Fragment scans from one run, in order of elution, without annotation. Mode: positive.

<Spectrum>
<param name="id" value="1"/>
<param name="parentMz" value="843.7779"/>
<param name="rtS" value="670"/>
<mz>843.7722 184.0722 689.6401 185.0760 808.6661 587.5327 785.5604 581.4191 841.0093 826.6714 744.5454 783.4879 124.9967 756.5955</mz>
<abundance>100 14 3 2 1 1 1 1 1 1 1 1 1 1</abundance>
</Spectrum>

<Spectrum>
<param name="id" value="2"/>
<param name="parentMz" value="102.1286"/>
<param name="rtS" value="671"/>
<mz>102.1293 60.0477 60.0843 58.0679 74.0984 72.0823</mz>
<abundance>100 53 38 14 9 3</abundance>
</Spectrum>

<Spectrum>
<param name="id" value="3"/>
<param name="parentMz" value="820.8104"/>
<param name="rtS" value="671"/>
<mz>820.8012 549.5567 547.5399 549.4853 547.4730 521.5297 575.5029 561.5556 762.5894 521.4532 523.4749 505.4986 575.5728 519.5175 803.7845 563.5727 523.4541 743.6146 733.5673 184.0739 803.7220 491.4749 477.4635 533.5264 577.5164 535.5325 705.6481 548.4816</mz>
<abundance>100 55 53 33 29 25 20 15 14 9 8 8 8 5 5 5 4 4 4 3 3 3 3 3 3 2 2 2</abundance>
</Spectrum>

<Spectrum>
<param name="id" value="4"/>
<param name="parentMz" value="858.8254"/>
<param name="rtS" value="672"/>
<mz>184.0728 561.5580 559.5418 841.8054 561.4763 717.6777 587.4942 585.5658</mz>
<abundance>100 37 19 11 6 6 5 5</abundance>
</Spectrum>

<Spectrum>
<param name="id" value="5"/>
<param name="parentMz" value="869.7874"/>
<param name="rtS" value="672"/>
<mz>184.0746 684.5875 796.7721 784.5727 796.7939 811.5914 662.5944 866.6304 782.5714 597.4852 810.5917 613.5193 730.7206 730.7578 867.0721 598.4970 185.0710 854.8062</mz>
<abundance>100 84 66 65 59 49 48 46 44 42 39 35 35 35 34 28 26 25</abundance>
</Spectrum>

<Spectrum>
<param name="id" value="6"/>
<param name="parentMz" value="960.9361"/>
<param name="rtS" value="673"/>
<mz>661.6088 687.6253 577.5165 603.5322 659.5931 605.5478 633.5777 631.5630 943.8651 575.5010 689.6429 873.7023 663.6257</mz>
<abundance>100 64 58 32 23 21 15 10 9 7 7 5 5</abundance>
</Spectrum>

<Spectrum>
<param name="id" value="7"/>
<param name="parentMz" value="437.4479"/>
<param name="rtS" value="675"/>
<mz>88.1125 437.4474 339.2879 377.1985 377.2435 392.2893 350.3394 149.0234 150.0266 199.1473 256.9607 102.1294 419.2478 336.1996 280.1614 155.0087 420.3335 384.3069 354.2399 317.0197 294.1804 419.2679 95.0835 354.1828 354.2139 336.1773 336.2523</mz>
<abundance>100 84 60 25 19 19 18 17 13 9 9 8 8 7 7 6 5 5 5 4 4 4 4 3 3 3 3</abundance>
</Spectrum>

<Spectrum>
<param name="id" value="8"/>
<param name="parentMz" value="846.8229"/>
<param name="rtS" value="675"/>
<mz>575.5005 573.4849 549.5580 661.6077 573.5572 575.5708 184.0724 547.4686 549.4800 788.6139 601.5160 547.5440 829.7205 185.0755 589.5901 519.5145 561.5587 517.4971</mz>
<abundance>100 64 62 50 39 37 31 31 26 21 14 12 11 6 5 4 3 3</abundance>
</Spectrum>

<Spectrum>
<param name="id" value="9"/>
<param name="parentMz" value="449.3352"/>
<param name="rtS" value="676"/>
<mz>449.3375 59.0630 368.3344 102.1300 88.1100</mz>
<abundance>100 75 6 4 3</abundance>
</Spectrum>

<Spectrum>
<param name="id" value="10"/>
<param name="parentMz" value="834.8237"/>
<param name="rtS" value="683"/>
<mz>834.8254 561.5606 563.5721 535.5422 519.5156 577.5889 561.4904 505.4978 184.0713 591.6093 563.5045 533.5276 575.5674 719.6889 817.7944 651.5852 549.4883 775.5815 589.5820</mz>
<abundance>100 47 42 41 6 4 3 3 3 3 3 3 2 2 2 2 2 2 2</abundance>
</Spectrum>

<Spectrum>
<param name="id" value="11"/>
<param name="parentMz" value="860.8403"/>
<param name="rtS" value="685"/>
<mz>860.8350 563.5745 589.5884 587.5718 561.5563 675.6284 184.0719 563.5062 533.5273 575.5024 589.5161 559.5460 561.4848 843.8124 517.4947 603.6064 587.5047 185.0747 561.5114 601.5187 617.6196 759.5651 687.6288 575.5715 775.5334</mz>
<abundance>100 35 23 20 13 11 7 6 5 4 4 4 4 3 2 2 2 2 2 2 2 2 1 1 1</abundance>
</Spectrum>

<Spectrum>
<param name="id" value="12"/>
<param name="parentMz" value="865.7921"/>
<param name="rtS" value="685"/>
<mz>865.7934 783.5709 592.5308 578.5243 566.5215 806.5649 682.5788 591.5363 863.0538 724.4899 848.7385 805.6055 805.5599 552.5024</mz>
<abundance>100 3 1 1 1 1 1 1 1 1 1 1 1 1</abundance>
</Spectrum>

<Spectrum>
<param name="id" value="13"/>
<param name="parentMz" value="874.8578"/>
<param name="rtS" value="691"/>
<mz>575.5008 601.5160 577.5148 689.6395 603.5309 184.0725 603.6044 857.7556 185.0752 575.5706 576.5038 533.5261 577.5831</mz>
<abundance>100 70 58 42 26 22 15 13 5 5 4 3 3</abundance>
</Spectrum>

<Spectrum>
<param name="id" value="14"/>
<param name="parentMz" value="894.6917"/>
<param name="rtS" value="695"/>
<mz>894.6890 835.6127 711.6233 689.6388 621.6183 891.8425 184.0731 146.9807</mz>
<abundance>100 11 6 2 1 1 1 1</abundance>
</Spectrum>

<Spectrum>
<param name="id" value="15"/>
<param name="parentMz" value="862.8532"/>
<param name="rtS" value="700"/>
<mz>862.8547 591.6035 533.5263 589.5891 519.5117 563.5737 547.5411 563.5011 761.5818 589.5173 605.6230 577.5894 577.5127</mz>
<abundance>100 86 17 10 10 9 6 6 5 4 4 4 3</abundance>
</Spectrum>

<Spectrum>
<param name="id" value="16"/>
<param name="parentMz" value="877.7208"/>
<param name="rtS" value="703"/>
<mz>877.7266 578.5219 604.5352 577.5181 603.5333 606.6255 590.5945 605.6202 534.5316 604.6072 578.5922 576.5049 562.5615 592.6147 533.5270 589.5925 548.5472 860.8413 575.5015 580.5317 860.7784 577.5919 579.5293 561.5570 547.5446 603.6024 692.6506 605.5507 618.6298</mz>
<abundance>100 51 37 28 16 15 7 6 5 5 5 5 4 4 3 3 3 3 3 3 3 2 2 2 2 2 2 2 2</abundance>
</Spectrum>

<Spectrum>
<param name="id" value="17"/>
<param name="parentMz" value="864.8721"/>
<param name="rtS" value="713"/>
<mz>864.8726 591.6053 577.5915 605.6218 535.5432 549.5591 782.5638 521.5264 563.5754 591.5316 805.5760 577.5175 565.5167 681.5795 619.6309 723.4872 507.5122 847.7391</mz>
<abundance>100 52 30 18 17 15 15 11 9 9 9 7 7 4 4 2 2 2</abundance>
</Spectrum>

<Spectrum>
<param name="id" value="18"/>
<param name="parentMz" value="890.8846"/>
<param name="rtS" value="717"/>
<mz>890.8870 619.6364 591.6057 547.5432 561.5594 605.6214 617.6219 603.6069 575.5739 533.5281 591.5319 873.8617 603.5291 563.5742 589.5893 631.6376 549.5591 535.5444 519.5095 789.6158 617.5507 803.5482</mz>
<abundance>100 42 24 18 11 11 7 7 7 6 5 3 3 3 3 2 2 2 2 2 1 1</abundance>
</Spectrum>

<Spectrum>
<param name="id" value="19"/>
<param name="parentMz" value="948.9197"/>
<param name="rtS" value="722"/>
<mz>948.9227 675.6635 649.6466 619.6013 866.6584 621.6191 563.5351 931.9016 591.5703 647.6332 661.6115 577.5163 663.6244 689.6484 677.6810 593.5880 807.5887 879.7373 88.1133 633.5890 565.5597 817.6598 605.5364</mz>
<abundance>100 50 28 21 20 18 13 12 11 9 7 6 5 3 3 3 2 2 2 2 2 2 2</abundance>
</Spectrum>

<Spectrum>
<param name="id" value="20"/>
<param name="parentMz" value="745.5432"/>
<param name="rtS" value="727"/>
<mz>604.5364 630.5508 603.5266 184.0724 647.5031 728.5339</mz>
<abundance>100 31 10 9 6 4</abundance>
</Spectrum>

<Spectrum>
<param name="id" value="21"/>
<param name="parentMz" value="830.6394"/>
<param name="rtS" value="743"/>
<mz>689.6406 715.6572 184.0728 767.5038 770.5080 772.5320 729.5590 647.4960 812.6699 743.4655</mz>
<abundance>100 29 24 11 8 6 6 3 3 3</abundance>
</Spectrum>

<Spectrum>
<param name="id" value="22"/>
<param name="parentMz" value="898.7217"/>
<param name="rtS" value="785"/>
<mz>601.5172 599.5013 881.7568 184.0726 713.6407 603.5301</mz>
<abundance>100 70 39 14 9 7</abundance>
</Spectrum>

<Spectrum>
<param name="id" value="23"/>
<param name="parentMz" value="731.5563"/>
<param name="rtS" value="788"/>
<mz>339.2889 340.2924 393.2952 392.2923 590.5596 184.0733 713.5732 463.2984 307.2999 341.3021 294.3137 295.3184 462.2932 308.2996 589.5579 627.5467 729.2587</mz>
<abundance>100 100 52 52 51 45 12 6 5 5 5 4 4 4 4 3 3</abundance>
</Spectrum>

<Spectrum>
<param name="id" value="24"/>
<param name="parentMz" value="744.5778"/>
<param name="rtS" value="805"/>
<mz>603.5329 629.5439 184.0729 727.5238</mz>
<abundance>100 53 9 7</abundance>
</Spectrum>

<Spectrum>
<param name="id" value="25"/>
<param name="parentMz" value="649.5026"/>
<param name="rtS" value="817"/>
<mz>562.4005 649.5015 88.1135</mz>
<abundance>100 34 16</abundance>
</Spectrum>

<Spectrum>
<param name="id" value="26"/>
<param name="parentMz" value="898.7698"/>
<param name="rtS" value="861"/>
<mz>898.7715 601.5164 599.5017 881.7557 184.0718 713.6430 603.5332 600.5093</mz>
<abundance>100 18 12 7 3 1 1 1</abundance>
</Spectrum>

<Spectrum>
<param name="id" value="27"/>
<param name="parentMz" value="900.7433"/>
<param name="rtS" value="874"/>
<mz>601.5161 603.5336 883.7740 184.0721 715.6557 599.5000</mz>
<abundance>100 46 14 13 4 3</abundance>
</Spectrum>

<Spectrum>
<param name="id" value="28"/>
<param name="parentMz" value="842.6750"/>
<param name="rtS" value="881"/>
<mz>184.0726 782.5679 657.5773 782.4897 784.5618 757.5480 688.6322 725.5046</mz>
<abundance>100 27 21 13 13 13 7 5</abundance>
</Spectrum>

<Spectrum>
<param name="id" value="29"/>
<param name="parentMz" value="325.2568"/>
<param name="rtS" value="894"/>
<mz>88.1124 325.2567 238.1565 242.1841 196.1449 223.1056 283.1695 224.1727 264.9861 224.1042 208.1712 266.1498 84.0825 283.1316 181.0587 308.2653 308.1693 265.0313 102.1287 242.1177 224.1430 265.0123 238.1758 208.1797 307.2213 266.1780 266.1142 123.0547 182.0541 237.1071 264.9561 290.1692 283.0980 265.2431 127.0869 239.1443</mz>
<abundance>100 48 19 15 12 12 11 8 8 6 6 5 5 5 5 5 5 4 4 4 4 4 4 4 4 4 4 4 3 3 3 3 3 3 3 3</abundance>
</Spectrum>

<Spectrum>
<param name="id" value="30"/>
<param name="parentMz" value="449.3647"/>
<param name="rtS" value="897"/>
<mz>59.0631 102.1296</mz>
<abundance>100 4</abundance>
</Spectrum>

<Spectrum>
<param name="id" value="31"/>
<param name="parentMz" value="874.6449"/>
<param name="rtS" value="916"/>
<mz>575.5006 689.6398 601.5175 874.6508 577.5170 603.5336 184.0732 857.7562 576.5073 185.0758</mz>
<abundance>100 93 62 54 51 22 15 12 3 3</abundance>
</Spectrum>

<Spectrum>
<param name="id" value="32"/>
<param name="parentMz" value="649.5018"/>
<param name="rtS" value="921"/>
<mz>562.4013 649.5115 88.1132</mz>
<abundance>100 23 15</abundance>
</Spectrum>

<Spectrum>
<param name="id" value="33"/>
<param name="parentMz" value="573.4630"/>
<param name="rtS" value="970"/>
<mz>573.4608 59.0628 455.2308 413.2611 415.2719 513.1699 355.2932 556.3674 513.2203 182.1949 253.9849 313.2728 532.3674 88.1121 453.1929 412.3489 356.2841 538.3263 529.2213 513.2040 513.2391 453.1773</mz>
<abundance>100 19 4 4 3 3 3 1 1 1 1 1 1 1 1 1 1 1 1 1 1 1</abundance>
</Spectrum>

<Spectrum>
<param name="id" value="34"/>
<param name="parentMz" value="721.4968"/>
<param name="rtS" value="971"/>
<mz>721.5055 606.5526 59.0637 623.4875 623.5389</mz>
<abundance>100 71 3 2 2</abundance>
</Spectrum>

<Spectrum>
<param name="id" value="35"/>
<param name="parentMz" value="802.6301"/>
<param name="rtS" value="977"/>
<mz>802.6279 687.6242 661.6079 785.6074 184.0725 766.5013 742.4515 742.4853</mz>
<abundance>100 79 12 5 4 3 3 2</abundance>
</Spectrum>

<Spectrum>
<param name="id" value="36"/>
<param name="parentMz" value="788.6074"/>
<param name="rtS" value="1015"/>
<mz>788.6140 184.0732 603.5331 690.6436</mz>
<abundance>100 13 12 1</abundance>
</Spectrum>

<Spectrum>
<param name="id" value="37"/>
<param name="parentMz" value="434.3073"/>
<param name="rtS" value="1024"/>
<mz>434.3121 88.1138 356.9365 373.9642 399.3224 296.9129 417.3364 333.1352 349.1248 373.9977 351.2009 399.2605 320.9099 374.0520 374.2311 417.1641 286.8865 346.0668 353.3170 254.9014 349.0869 389.9869 102.1266 253.8863 302.8939 392.2305 329.9915 349.0474 347.2037 248.1205 417.1972 291.1462 393.3041 356.9683 399.2993 330.0646</mz>
<abundance>100 52 30 19 17 15 15 12 11 11 11 9 8 8 7 7 6 6 6 6 6 5 5 5 5 5 5 4 4 4 4 4 4 4 4 4</abundance>
</Spectrum>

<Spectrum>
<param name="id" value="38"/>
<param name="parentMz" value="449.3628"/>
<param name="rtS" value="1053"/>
<mz>59.0631 102.1282</mz>
<abundance>100 3</abundance>
</Spectrum>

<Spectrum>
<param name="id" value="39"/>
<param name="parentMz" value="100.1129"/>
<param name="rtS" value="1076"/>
<mz>55.0574 100.1130 83.0868 53.0423</mz>
<abundance>100 96 82 4</abundance>
</Spectrum>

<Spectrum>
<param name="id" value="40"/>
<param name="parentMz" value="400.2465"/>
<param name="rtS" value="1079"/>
<mz>88.1130 400.2463 383.2779 271.1524 339.9759 165.0900 279.9205 257.9683 338.9665 88.0764 256.9617 74.0975 121.0643 133.0878</mz>
<abundance>100 66 35 28 11 6 5 5 4 4 4 3 3 3</abundance>
</Spectrum>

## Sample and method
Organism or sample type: Mus musculus
Study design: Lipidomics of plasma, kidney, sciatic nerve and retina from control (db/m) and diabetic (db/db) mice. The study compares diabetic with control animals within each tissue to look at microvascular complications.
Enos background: +/+
Health: control
Material: sciatic nerve
Genotype: db/m
Data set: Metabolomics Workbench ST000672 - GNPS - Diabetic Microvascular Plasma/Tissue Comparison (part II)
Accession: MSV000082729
